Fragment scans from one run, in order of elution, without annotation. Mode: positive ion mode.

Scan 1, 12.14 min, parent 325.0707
m/e	rel_int
105.0313	8
108.0504	4
123.1321	4
130.0678	5
262.0682	4
264.1081	8
276.0538	7
279.0678	9
280.1623	7
281.1445	5
292.0309	14
292.1329	4
293.1114	7
306.2210	5
310.0375	100
311.0414	18
323.1780	12
325.0687	33

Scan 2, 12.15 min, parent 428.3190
m/e	rel_int
95.0190	3
95.0794	3
98.0937	12
107.0834	3
117.0935	4
138.0586	3
260.2407	19
261.0910	3
265.1455	3
267.1010	3
270.0909	3
275.1094	3
285.1516	3
287.1214	4
295.1526	3
299.2027	3
310.0994	6
311.1811	4
318.2478	3
319.2487	5
329.1632	6
332.1088	3
340.1160	4
349.0067	3
359.2663	3
366.1111	3
378.3192	3
392.0754	3
410.3116	8
411.1672	4
411.2686	3
412.3064	4
413.1812	4
426.1649	6
426.3226	20
428.3148	100

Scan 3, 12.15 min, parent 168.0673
m/e	rel_int
93.0558	20
94.0608	41
96.0415	83
110.0605	8
111.0249	6
112.0375	5
115.0534	7
120.0519	16
121.0831	6
122.0611	75
123.0642	14
125.0704	5
126.0502	100
135.0279	14
150.0599	64
151.0677	9
168.0651	5

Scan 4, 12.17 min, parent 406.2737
m/e	rel_int
91.0530	1
95.0809	1
105.0676	2
109.0676	1
110.0727	1
115.0463	1
117.0500	1
118.0629	1
119.0777	1
121.0996	1
136.0758	8
137.0759	1
257.1107	1
259.1191	1
261.0854	1
262.1489	1
268.1993	1
269.1245	1
270.1950	1
306.1513	1
337.2234	1
348.2098	1
362.2164	1
369.2430	1
376.2444	1
377.2293	1
378.2373	3
390.2523	2
391.2464	2
392.2653	5
394.0389	1
394.2980	1
404.2542	2
406.2740	100

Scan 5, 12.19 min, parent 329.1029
m/e	rel_int
107.0195	1
118.0705	1
119.0557	2
121.0247	3
123.0036	2
145.0543	1
153.0164	5
269.0332	1
270.0638	1
271.0596	9
272.0531	3
299.0544	24
300.0572	5
301.0797	1
311.1266	1
312.0442	1
313.0744	2
314.0801	9
315.0798	4
327.0542	1
327.1677	2
329.1011	100

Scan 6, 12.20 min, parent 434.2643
m/e	rel_int
109.0685	5
111.0426	4
136.0292	4
150.0115	4
176.0603	4
187.0058	4
260.1204	4
271.1015	4
273.1544	4
278.1132	11
279.1180	8
283.1152	4
288.1227	5
299.0968	11
326.0902	4
328.1244	5
333.1675	4
345.0375	4
360.2379	8
371.1236	4
374.0992	4
374.2138	5
386.3342	6
388.2258	13
389.1781	4
390.2365	6
394.3161	4
397.1969	4
405.2191	5
415.3241	5
417.1254	11
418.2416	7
419.2654	12
420.2511	13
432.3518	18
434.2666	100

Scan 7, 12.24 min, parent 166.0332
m/e	rel_int
90.0283	7
93.9735	8
94.0682	9
94.9885	23
95.8823	5
96.0029	100
97.9317	6
103.0478	5
105.0699	38
106.0660	7
108.0952	4
121.9945	18
122.0726	9
123.0082	12
124.0031	9
125.0094	5
125.8864	7
126.0578	22
150.0535	33
151.0061	26
152.0081	17
166.0312	13

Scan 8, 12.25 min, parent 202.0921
m/e	rel_int
103.0517	15
104.0541	10
108.0592	4
114.0424	5
116.0545	9
117.0569	100
118.0652	4
130.0567	13
132.0702	6
145.0530	6
154.0810	4

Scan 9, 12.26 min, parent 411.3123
m/e	rel_int
98.0933	100
99.0984	7
409.2971	20
411.3071	100

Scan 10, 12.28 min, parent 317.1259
m/e	rel_int
93.0310	15
95.0516	12
99.0631	16
108.0396	15
109.0504	35
115.0518	15
116.0528	12
117.0520	32
123.0473	16
128.0533	16
131.0501	17
134.0715	10
136.0791	12
146.0870	16
154.0683	100
155.0731	17
169.0978	17
177.0516	13
181.0617	27
195.0954	31
199.0840	10
262.1075	15
263.2130	12
265.2127	12
271.0693	13
273.2370	13
275.1335	15
276.1492	16
284.1104	16
287.1297	17
294.0401	12
297.1188	19
299.1380	12
300.0153	12
300.2557	29
315.1536	22

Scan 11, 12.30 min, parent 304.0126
m/e	rel_int
97.8520	6
103.0479	8
105.0363	11
110.0286	6
110.0719	6
113.0677	6
113.9615	8
121.0428	5
122.0768	7
123.1130	9
130.0596	7
136.0178	6
137.0883	5
155.0614	8
256.1378	6
256.9708	10
257.1719	6
257.9527	6
260.1680	13
269.1038	5
270.1052	8
270.9807	39
271.9826	6
272.9720	6
273.0935	7
274.1396	8
275.1251	7
285.9953	11
287.0032	6
287.1312	7
288.1610	14
288.9924	100
289.9891	12
290.9780	6
302.0934	14
302.1967	8

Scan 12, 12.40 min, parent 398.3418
m/e	rel_int
98.0930	7
105.0686	1
117.0809	1
258.1530	1
320.1994	1
339.2894	1
361.1381	1
381.2952	3
383.3014	1
395.3214	1
396.0801	1
396.3180	12
398.3405	100

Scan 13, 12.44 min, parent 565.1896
m/e	rel_int
103.0552	4
112.0138	3
114.0511	4
136.0532	4
140.0022	4
146.0562	3
261.1164	3
279.1280	5
281.0756	5
283.0739	3
289.1581	4
291.1268	3
318.1189	3
324.1035	5
326.8899	4
328.1660	4
341.1281	3
342.1890	3
344.1967	4
355.1292	4
356.0762	4
357.1329	5
361.1041	4
362.1220	5
369.1732	4
370.0820	3
371.1921	3
388.2388	4
389.1500	4
393.1318	4
443.1290	4
508.0839	4
519.1733	4
546.3001	5
563.2894	13
565.1925	100

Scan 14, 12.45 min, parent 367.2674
m/e	rel_int
101.0747	24
102.0846	21
105.0311	35
107.0482	25
109.0938	26
110.0565	21
111.0363	21
122.0196	33
141.0385	23
158.0607	21
168.0597	25
199.1050	23
245.0968	23
261.1133	24
273.1651	21
275.1219	26
276.1493	22
282.1684	33
283.1141	25
285.0753	21
288.1597	25
294.0933	29
297.1057	35
304.1058	34
309.1187	32
322.1620	27
325.0782	22
331.1442	22
338.1461	37
339.1307	21
340.1582	41
341.0876	21
347.1646	21
350.1260	25
350.2589	54
365.2280	100

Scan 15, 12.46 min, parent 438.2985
m/e	rel_int
97.0217	2
105.0594	3
109.0649	2
111.0462	3
127.0640	2
128.0447	2
136.1120	2
144.1264	2
254.1558	2
266.0913	2
273.2060	2
274.1911	2
284.0928	2
296.0922	2
296.1940	2
304.1515	2
320.1170	2
321.0531	2
334.2339	2
359.1550	2
362.1140	2
376.2044	2
378.2430	2
385.1253	2
392.2593	17
393.2570	3
403.1809	2
406.2658	8
407.2628	4
408.2486	6
412.3281	2
420.1771	3
421.1879	4
422.2749	7
436.2618	4
438.2960	100

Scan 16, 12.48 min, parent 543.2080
m/e	rel_int
98.0937	5
105.0681	3
119.0797	2
120.0452	1
125.0317	1
132.0783	1
149.0903	1
151.0674	1
185.1149	1
275.1307	1
290.0837	1
292.1439	2
296.1451	1
297.1298	1
303.0500	1
304.1143	1
313.1744	1
319.1612	1
333.1408	1
337.2448	1
361.1744	1
381.3277	2
397.2155	1
398.3416	2
399.3361	1
409.0935	1
427.1846	1
494.1768	1
496.3937	1
525.1836	3
526.2369	1
527.2262	1
528.2513	1
540.3442	2
541.2245	1
543.2073	100

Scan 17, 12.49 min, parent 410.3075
m/e	rel_int
98.0920	9
109.0785	1
136.1121	1
261.0557	1
301.1261	1
308.1936	1
354.3152	1
380.2564	2
382.3087	1
392.2898	2
394.2760	14
395.2792	16
396.2793	6
397.2911	2
408.2804	3
410.3044	100

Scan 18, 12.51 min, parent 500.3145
m/e	rel_int
91.0572	2
124.0721	1
130.0635	2
154.0642	2
256.1331	3
257.1389	3
270.1496	8
271.1493	4
277.1139	1
284.1547	1
295.2762	2
297.1279	2
302.0954	1
312.2025	6
312.3033	2
318.1253	2
338.2137	3
349.1173	1
370.7365	2
378.2518	2
378.3774	1
410.1229	2
412.0916	1
428.2265	2
442.1764	1
456.2736	3
457.2952	3
465.2748	2
470.1865	2
472.3304	2
480.2834	1
484.2643	5
485.2846	14
487.3019	2
498.2542	3
500.3145	100

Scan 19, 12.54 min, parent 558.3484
m/e	rel_int
99.0295	10
105.0461	9
110.0561	14
144.0388	9
249.1266	15
280.1057	10
295.1462	8
302.1089	11
303.1780	52
304.1687	9
309.1551	9
340.0810	10
345.1063	12
347.2010	55
357.0616	8
360.2567	8
381.0918	8
385.2017	9
388.1026	9
391.2318	13
394.3031	9
403.1060	8
409.0713	10
426.2066	11
435.2593	22
488.1713	9
496.0681	10
523.3199	100
524.3154	35
538.1412	11
539.1972	11
541.3018	28
543.1835	17
555.3312	8
556.2990	21
558.3485	23

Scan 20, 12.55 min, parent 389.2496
m/e	rel_int
96.0688	1
103.0565	1
105.0752	2
106.0707	1
107.0363	1
109.0976	1
110.0572	2
120.0482	2
127.0538	1
131.1145	2
149.0692	1
160.0892	2
263.1695	2
267.1076	1
269.0959	2
271.1089	1
282.1084	1
285.1360	2
286.0920	1
288.1531	2
303.0957	2
306.0933	2
325.1399	1
325.2083	2
338.1279	1
351.1162	2
353.2028	3
356.0665	3
358.1772	2
371.1503	2
372.1403	2
377.2611	2
380.0509	1
387.2222	3
387.4339	1
389.2487	100

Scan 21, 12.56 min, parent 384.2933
m/e	rel_int
98.0540	9
105.0711	14
106.0656	6
117.0906	45
121.0574	6
122.1056	6
130.0731	9
132.0749	7
133.0818	8
175.1337	11
261.1024	6
264.0874	11
274.0783	6
275.0491	7
277.0719	7
285.1006	9
287.1406	6
301.1857	7
307.1122	9
309.2461	10
315.1817	8
321.0790	7
324.0993	14
331.1934	9
336.1378	7
337.3116	8
339.2784	6
354.1307	7
364.0937	11
366.2080	10
367.0641	7
367.1543	8
367.2724	100
368.2721	12
369.2842	10
382.1898	28

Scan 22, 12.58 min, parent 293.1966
m/e	rel_int
101.0542	100
105.0597	12
108.1441	6
113.0274	17
118.0703	10
119.0958	13
120.0860	16
122.0928	12
130.0527	9
133.0596	15
147.0470	14
148.0680	14
153.0974	18
175.0864	14
251.0803	10
261.1491	14
263.1298	14
264.0711	11
265.1250	12
273.0837	6
273.1911	13
274.3171	12
275.1147	7
276.0752	11
277.1185	16
278.1076	12
291.1321	24
291.2394	28

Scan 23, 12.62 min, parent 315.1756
m/e	rel_int
100.1109	2
104.0565	2
107.0468	4
108.0519	3
109.1136	2
111.1126	2
115.0709	2
117.0726	2
121.0668	3
130.0566	4
131.9844	3
135.0636	3
148.0696	2
151.0671	2
153.0440	2
164.8284	2
258.0611	2
263.1916	2
268.1029	3
269.1054	2
270.1026	2
271.1328	2
272.1768	2
278.0966	2
279.1833	3
280.1115	4
285.0842	2
286.1562	3
287.1601	3
295.1126	2
295.2405	2
296.1888	2
297.2933	2
302.1046	3
313.1918	2
315.1777	100

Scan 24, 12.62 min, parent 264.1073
m/e	rel_int
95.9752	13
97.0138	22
105.0651	17
112.0208	20
113.0280	100
115.0475	25
116.0495	27
121.0273	30
126.0362	25
128.0423	24
129.0718	33
131.0470	34
135.0902	29
144.0471	27
145.0528	30
247.1529	22
250.9217	13
257.1616	34
261.0923	19
262.1099	18
262.2128	13

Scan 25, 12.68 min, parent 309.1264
m/e	rel_int
101.0564	100
271.0798	4
273.0957	6
291.1130	8
292.1253	5
309.1277	22

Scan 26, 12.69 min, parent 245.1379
m/e	rel_int
91.0598	13
94.0572	15
97.9653	6
98.0399	4
103.0478	37
105.0422	25
106.0628	40
108.0707	34
109.0749	41
111.0493	16
113.0102	22
116.0508	45
116.9753	23
118.0584	31
120.0550	31
121.0752	100
122.0768	14
128.9705	14
129.0643	15
130.0668	36
131.0488	25
132.0734	29
134.0945	18
140.0349	4
141.0587	23
144.0745	8
146.0768	30
151.8667	7
159.0881	13
187.0652	4
188.0931	8
200.0537	15
214.0816	30

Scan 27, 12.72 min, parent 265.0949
m/e	rel_int
96.0426	9
98.0034	5
102.0428	10
103.0681	5
104.0677	4
107.0420	4
108.0430	4
113.0365	6
126.0436	8
129.0584	8
130.0567	4
130.8557	2
134.0501	3
137.0426	4
144.0853	1
152.0993	2
154.0644	5
162.1311	1
193.0800	5
249.1384	4
250.0135	2
255.0568	1
263.1775	6
265.0965	100

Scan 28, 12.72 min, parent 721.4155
m/e	rel_int
109.0616	9
135.1145	9
156.0355	11
267.0921	8
270.1473	8
281.1531	10
283.1846	7
287.9621	7
297.1257	8
300.2090	9
335.1445	8
345.1276	9
364.2061	8
370.1362	10
379.0965	8
387.0739	8
408.1619	7
408.2962	10
412.1636	9
421.0505	8
426.1796	8
468.2384	7
473.1404	10
476.1008	7
540.2661	10
558.1685	8
559.2056	8
571.1716	9
610.1351	7
611.1702	9
648.2298	7
667.2357	9
703.1943	11
705.4661	10
719.3510	16
721.4087	100

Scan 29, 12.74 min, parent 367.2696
m/e	rel_int
91.0520	32
92.0488	25
99.0198	55
105.0741	25
107.0640	30
117.0981	57
118.0922	32
121.0994	32
122.0206	69
124.0792	30
126.0356	51
145.0940	36
153.1364	29
267.0862	31
276.1535	31
277.1841	26
281.2899	31
283.2142	30
294.1154	36
298.2040	24
303.1395	23
304.1443	29
310.1283	24
318.0384	36
323.1401	31
326.1801	100
329.1672	23
335.1220	26
336.1009	23
340.2034	73
347.2057	24
348.1621	62
348.3037	25
350.1187	25
362.6679	29
365.1617	53

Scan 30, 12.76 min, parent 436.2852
m/e	rel_int
104.0940	22
111.0243	19
121.0731	17
128.0590	17
136.0817	27
148.1522	19
282.2758	17
286.1367	17
288.1593	18
292.1082	22
292.7587	19
300.1213	20
301.1294	22
302.0335	19
316.1194	21
320.1997	22
321.1106	38
330.1543	17
357.1063	17
358.1496	24
362.2411	16
364.2232	29
369.0970	18
379.1284	18
390.2347	100
391.2410	55
404.2493	60
405.2614	39
406.2450	52
407.2559	18
411.2323	18
418.1610	25
419.1775	28
420.2580	82
421.2522	46
434.2486	76

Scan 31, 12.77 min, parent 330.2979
m/e	rel_int
91.0572	4
104.0527	4
106.0906	4
109.0767	3
110.9940	5
115.0757	3
118.0681	3
129.0507	4
130.0640	5
131.0633	4
132.0427	3
132.0928	4
144.0465	3
145.0798	4
152.0622	3
153.1260	5
229.0979	3
258.1231	4
271.1001	3
285.0934	6
289.0961	4
295.1129	4
295.1953	3
296.0913	3
296.1682	3
298.0410	3
309.9424	4
310.0987	3
311.1099	3
312.1124	3
312.3119	3
313.1525	4
314.3418	3
318.9268	3
328.1296	8
330.3002	100

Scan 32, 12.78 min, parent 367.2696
m/e	rel_int
103.0529	45
109.0049	32
109.0724	34
117.0978	29
118.0824	41
122.0245	30
124.0346	35
124.1021	36
130.0647	32
143.0667	45
146.0961	29
150.1272	31
155.0521	42
156.0851	39
224.0538	32
266.1689	30
274.0700	30
274.1765	30
277.0821	38
278.0532	46
279.1086	56
283.0837	47
295.2197	29
308.0729	33
309.1392	34
313.1936	35
321.1235	35
325.1526	38
326.1813	90
327.1414	32
328.1612	31
332.1756	34
333.1217	32
351.1441	43
352.1540	38
365.2376	100

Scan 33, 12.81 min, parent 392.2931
m/e	rel_int
94.0602	1
97.0978	1
98.0952	9
105.0710	2
107.0826	1
109.0926	2
130.0654	1
150.1331	1
152.1425	1
159.0849	1
162.1320	1
166.1609	1
254.1889	1
268.1915	1
294.2322	1
315.3243	1
320.2081	1
323.2288	1
334.2474	1
336.2698	1
348.2462	1
350.2533	1
351.3040	1
355.2492	1
362.2465	4
363.2480	1
364.2631	1
366.3106	2
375.1105	1
376.2517	2
377.2669	3
378.2753	4
379.2858	13
380.2865	2
390.2499	6
392.2934	100

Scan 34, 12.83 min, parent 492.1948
m/e	rel_int
95.0427	25
108.1045	27
109.0532	26
118.0560	28
121.0631	61
137.0551	84
145.0977	33
152.9825	25
263.0758	49
280.0959	30
281.1298	34
289.0835	29
293.1035	25
295.2474	25
299.1140	32
303.1595	34
311.1394	43
312.2265	25
328.1451	31
335.1792	26
337.1054	27
340.1461	30
357.1607	28
365.1675	43
368.1379	30
378.1353	45
392.1301	31
432.1512	51
444.2665	27
445.2293	25
458.1804	29
474.1981	100
476.1574	55
476.4269	27
477.1900	26
490.2858	53

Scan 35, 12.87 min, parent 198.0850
m/e	rel_int
90.9950	18
91.0522	35
93.0612	49
94.0311	47
96.0438	37
97.9512	8
98.0215	42
102.0365	69
103.0473	35
103.9513	9
104.0452	29
109.0495	36
112.0345	100
112.9891	5
113.0519	90
115.0496	34
122.0555	31
124.0286	34
126.0654	30
127.0492	78
128.0578	33
129.0699	34
154.0722	45
158.0790	29
170.0926	26

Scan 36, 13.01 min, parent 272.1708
m/e	rel_int
91.0502	19
93.0703	12
95.0805	34
98.0525	10
99.0761	9
105.0620	12
107.9599	5
108.0432	100
109.0534	13
109.1107	11
110.0346	9
110.9120	9
117.0540	11
122.1336	5
123.1139	49
126.0343	10
134.8833	6
136.0916	7
138.1564	16
140.1032	7
144.0702	7
147.1291	6
165.0682	8
166.1410	8
208.1800	10
256.1456	9
270.0568	9

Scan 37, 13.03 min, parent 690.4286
m/e	rel_int
134.0604	8
272.1247	10
280.1654	9
288.0685	11
290.0846	13
310.1788	17
315.0651	9
321.1989	10
353.1802	9
358.1774	12
361.1436	11
371.0639	12
378.0818	13
391.1908	15
396.3289	41
398.3454	100
399.3426	29
410.2822	11
430.1354	9
436.2428	10
438.1760	11
444.1620	9
446.3307	9
463.2655	11
464.1080	9
471.1517	11
508.2002	13
515.2949	9
533.1146	11
653.2365	9
655.3824	15
656.3753	10
657.4330	9
671.2461	9
674.3881	11
690.4240	70

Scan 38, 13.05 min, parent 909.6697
m/e	rel_int
398.3416	57
399.3433	100
400.3468	35
401.3456	9

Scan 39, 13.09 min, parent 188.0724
m/e	rel_int
101.0348	8
102.0442	100
103.0452	21
104.0494	6
105.0485	5
115.0544	8
117.0564	53
118.0649	7
128.0506	15
129.0513	47
130.0739	6
133.0489	17
145.0476	4
146.0650	4
160.0724	13

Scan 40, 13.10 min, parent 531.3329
m/e	rel_int
105.0768	2
119.0826	1
146.0544	1
175.1253	1
287.1531	6
288.1529	1
289.1742	4
290.1709	1
301.1645	7
302.1708	5
303.1741	1
322.0239	1
342.2105	1
343.2137	9
344.2367	3
345.2379	3
369.2421	2
371.2346	2
459.2596	1
473.2975	1
487.2910	2
488.3330	1
489.3130	2
501.2805	2
502.2979	1
503.3433	2
510.0163	1
515.3027	6
516.3099	13
517.3188	7
528.3432	1
528.8602	1
529.0773	1
529.2054	2
529.3214	5
531.3362	100

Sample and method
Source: Bacteria (unidentified marine isolate)
Instrument: micrOTOF-Q II
Extract: ethyl acetate
Material: bacterial culture extract
Insecticidal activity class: C
Method: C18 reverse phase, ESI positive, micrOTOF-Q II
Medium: A1 liquid medium
Data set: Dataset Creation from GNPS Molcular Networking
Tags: Marine, Bacteria
Accession: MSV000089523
